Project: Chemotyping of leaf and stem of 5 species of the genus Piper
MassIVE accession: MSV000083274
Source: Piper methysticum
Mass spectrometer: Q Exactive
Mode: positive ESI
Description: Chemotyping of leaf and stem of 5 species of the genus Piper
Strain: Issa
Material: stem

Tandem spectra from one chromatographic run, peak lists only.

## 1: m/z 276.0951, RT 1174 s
135.0443 ... 0.891, 136.0476 ... 1.000, 159.0442 ... 0.052, 160.0476 ... 0.116, 276.0950 ... 0.589

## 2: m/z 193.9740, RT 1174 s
58.0659 ... 0.332, 59.0500 ... 0.407, 60.0533 ... 0.190, 72.0948 ... 0.044, 82.9337 ... 0.063, 87.0449 ... 0.046, 101.0603 ... 0.232, 102.0226 ... 0.049, 108.9618 ... 0.229, 111.9688 ... 0.230, 112.0063 ... 0.063, 118.0947 ... 0.061, 129.9788 ... 0.069, 130.0168 ... 0.488, 135.0441 ... 0.767, 141.9704 ... 0.272, 142.9782 ... 0.274, 148.0269 ... 0.075, 152.9477 ... 0.407, 156.9573 ... 0.067, 170.9583 ... 0.553, 170.9733 ... 1.000

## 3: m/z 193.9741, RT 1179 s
58.0660 ... 0.250, 59.0498 ... 0.445, 60.0532 ... 0.125, 64.0166 ... 0.072, 82.9338 ... 0.062, 101.0603 ... 0.106, 107.9602 ... 0.068, 108.9616 ... 0.386, 111.9686 ... 0.230, 126.8454 ... 0.051, 130.0172 ... 0.649, 135.0442 ... 0.659, 141.9705 ... 0.366, 142.9783 ... 0.271, 147.9672 ... 0.066, 148.0279 ... 0.096, 152.9472 ... 0.409, 170.9585 ... 0.755, 170.9733 ... 1.000, 177.1133 ... 0.050, 187.1664 ... 0.055

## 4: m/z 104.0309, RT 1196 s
58.0659 ... 1.000, 60.0816 ... 0.077, 60.9584 ... 0.209, 62.0608 ... 0.056, 69.0342 ... 0.091, 73.0654 ... 0.046, 81.0150 ... 0.176, 86.0607 ... 0.178, 87.0447 ... 0.464, 90.0201 ... 0.090

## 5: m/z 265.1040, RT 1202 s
72.0451 ... 0.124, 100.0762 ... 1.000, 234.1207 ... 0.105

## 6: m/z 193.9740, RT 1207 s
58.0659 ... 0.348, 59.0499 ... 0.615, 60.0532 ... 0.222, 82.9336 ... 0.072, 101.0602 ... 0.232, 107.9601 ... 0.071, 108.9613 ... 0.322, 111.9686 ... 0.132, 129.9792 ... 0.107, 130.0170 ... 0.494, 134.0827 ... 0.065, 135.0441 ... 0.711, 141.9705 ... 0.250, 142.1572 ... 0.053, 142.9783 ... 0.325, 148.0278 ... 0.102, 152.9475 ... 0.474, 170.9580 ... 0.706, 170.9731 ... 1.000, 188.9697 ... 0.069

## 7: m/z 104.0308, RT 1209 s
58.0659 ... 1.000, 60.0816 ... 0.060, 60.9585 ... 0.243, 62.0608 ... 0.062, 69.0342 ... 0.091, 81.0150 ... 0.219, 86.0606 ... 0.258, 87.0447 ... 0.547, 90.0203 ... 0.087

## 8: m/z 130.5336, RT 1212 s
77.9994 ... 0.161, 87.0046 ... 1.000, 96.0098 ... 0.071, 113.9640 ... 0.260

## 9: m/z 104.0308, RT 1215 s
58.0659 ... 1.000, 60.0816 ... 0.073, 60.9585 ... 0.300, 61.0404 ... 0.056, 62.0608 ... 0.069, 69.0343 ... 0.103, 81.0149 ... 0.281, 86.0607 ... 0.205, 87.0447 ... 0.469, 90.0202 ... 0.151

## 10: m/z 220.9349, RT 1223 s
59.0500 ... 0.112, 87.0446 ... 0.174, 90.9772 ... 1.000, 101.0600 ... 0.056

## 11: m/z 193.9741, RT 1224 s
58.0659 ... 0.114, 59.0500 ... 0.520, 60.0534 ... 0.367, 64.0167 ... 0.050, 88.0907 ... 0.052, 101.0599 ... 0.247, 108.9614 ... 0.302, 111.9686 ... 0.108, 119.9616 ... 0.049, 129.9786 ... 0.055, 130.0170 ... 0.561, 135.0443 ... 0.803, 141.9705 ... 0.303, 142.9783 ... 0.216, 148.0268 ... 0.079, 152.9473 ... 0.535, 170.9586 ... 0.630, 170.9732 ... 1.000

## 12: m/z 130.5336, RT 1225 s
77.9994 ... 0.152, 87.0046 ... 1.000, 96.0098 ... 0.067, 110.0204 ... 0.041, 113.9640 ... 0.257

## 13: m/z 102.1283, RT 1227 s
56.9656 ... 1.000, 58.0659 ... 0.041, 61.0404 ... 0.147, 70.0133 ... 0.191, 74.0972 ... 0.085, 79.0185 ... 0.850, 88.0237 ... 0.405, 102.1282 ... 0.917

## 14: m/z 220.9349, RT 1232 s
59.0499 ... 0.126, 87.0446 ... 0.160, 90.9772 ... 1.000, 101.0602 ... 0.044

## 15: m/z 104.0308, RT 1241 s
58.0659 ... 1.000, 60.0816 ... 0.076, 60.9585 ... 0.214, 62.0608 ... 0.055, 69.0342 ... 0.102, 73.0656 ... 0.060, 81.0149 ... 0.219, 86.0606 ... 0.238, 87.0446 ... 0.550, 90.0201 ... 0.071

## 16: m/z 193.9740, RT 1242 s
58.0659 ... 0.211, 59.0498 ... 0.441, 60.0531 ... 0.099, 64.0165 ... 0.086, 101.0603 ... 0.229, 108.9613 ... 0.243, 111.9687 ... 0.068, 130.0168 ... 0.441, 134.0602 ... 0.056, 134.0685 ... 0.051, 135.0443 ... 0.752, 139.1053 ... 0.042, 141.9702 ... 0.319, 142.9781 ... 0.179, 152.9475 ... 0.445, 156.9579 ... 0.052, 170.9580 ... 0.548, 170.9730 ... 1.000

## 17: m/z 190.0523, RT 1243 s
56.9656 ... 0.044, 80.9485 ... 0.076, 115.9704 ... 0.059, 121.9667 ... 0.199, 138.9860 ... 0.236, 144.9829 ... 0.041, 149.0237 ... 0.236, 158.0294 ... 0.053, 166.9811 ... 0.570, 167.0361 ... 1.000, 176.0414 ... 0.251

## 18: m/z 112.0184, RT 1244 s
70.0658 ... 0.054, 89.0025 ... 1.000, 98.0078 ... 0.683

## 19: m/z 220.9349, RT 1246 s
59.0499 ... 0.101, 87.0447 ... 0.164, 90.9772 ... 1.000, 101.0602 ... 0.078

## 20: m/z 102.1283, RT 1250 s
56.9656 ... 1.000, 61.0404 ... 0.105, 70.0132 ... 0.200, 74.0971 ... 0.085, 79.0185 ... 0.875, 88.0237 ... 0.379, 102.1282 ... 0.773

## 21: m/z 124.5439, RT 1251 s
60.9584 ... 0.193, 72.0097 ... 0.206, 81.0149 ... 1.000, 82.0657 ... 0.070, 90.0201 ... 0.491

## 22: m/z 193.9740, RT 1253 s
58.0659 ... 0.388, 59.0499 ... 0.623, 60.0533 ... 0.288, 101.0600 ... 0.309, 108.9614 ... 0.359, 111.9686 ... 0.093, 130.0169 ... 0.630, 134.0786 ... 0.080, 134.9031 ... 0.056, 135.0441 ... 0.885, 141.9702 ... 0.314, 142.9780 ... 0.373, 148.0261 ... 0.069, 152.9476 ... 0.592, 170.9580 ... 0.657, 170.9732 ... 1.000, 193.9737 ... 0.062

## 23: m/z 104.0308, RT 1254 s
58.0659 ... 1.000, 60.0816 ... 0.077, 60.9585 ... 0.280, 61.0404 ... 0.052, 62.0608 ... 0.068, 69.0341 ... 0.091, 81.0149 ... 0.244, 86.0606 ... 0.209, 87.0447 ... 0.532, 90.0202 ... 0.091

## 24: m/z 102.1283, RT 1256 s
56.9656 ... 1.000, 61.0404 ... 0.097, 70.0133 ... 0.205, 74.0971 ... 0.070, 79.0185 ... 0.803, 88.0237 ... 0.376, 102.1282 ... 0.765

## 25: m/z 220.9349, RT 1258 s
59.0499 ... 0.112, 87.0447 ... 0.176, 90.9772 ... 1.000, 101.0601 ... 0.059

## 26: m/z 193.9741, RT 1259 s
58.0659 ... 0.274, 59.0499 ... 0.478, 60.0532 ... 0.233, 87.0449 ... 0.054, 101.0600 ... 0.271, 103.0760 ... 0.057, 108.9612 ... 0.418, 111.9689 ... 0.077, 112.0063 ... 0.058, 129.9787 ... 0.056, 130.0167 ... 0.529, 134.0608 ... 0.066, 134.0693 ... 0.081, 134.0798 ... 0.055, 135.0441 ... 0.653, 141.9705 ... 0.361, 142.9782 ... 0.207, 152.9473 ... 0.450, 152.9735 ... 0.059, 169.0802 ... 0.054, 170.9580 ... 0.606, 170.9733 ... 1.000, 178.9222 ... 0.053

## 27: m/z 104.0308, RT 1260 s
58.0659 ... 1.000, 60.0816 ... 0.085, 60.9584 ... 0.217, 61.0404 ... 0.047, 62.0607 ... 0.067, 69.0341 ... 0.098, 81.0149 ... 0.182, 86.0606 ... 0.196, 86.0970 ... 0.043, 87.0446 ... 0.469, 90.0201 ... 0.066

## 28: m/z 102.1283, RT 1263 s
56.9656 ... 1.000, 61.0404 ... 0.141, 70.0132 ... 0.262, 74.0971 ... 0.099, 79.0185 ... 0.904, 85.0290 ... 0.043, 88.0237 ... 0.427, 102.1282 ... 0.810

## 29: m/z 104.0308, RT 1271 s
58.0659 ... 1.000, 60.0816 ... 0.070, 60.9585 ... 0.297, 62.0610 ... 0.062, 69.0343 ... 0.101, 73.0655 ... 0.048, 81.0150 ... 0.206, 86.0605 ... 0.202, 87.0447 ... 0.451, 90.0203 ... 0.118

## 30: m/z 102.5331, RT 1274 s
56.9656 ... 1.000, 61.0404 ... 0.148, 70.0132 ... 0.151, 74.0970 ... 0.104, 79.0185 ... 0.661, 88.0237 ... 0.322
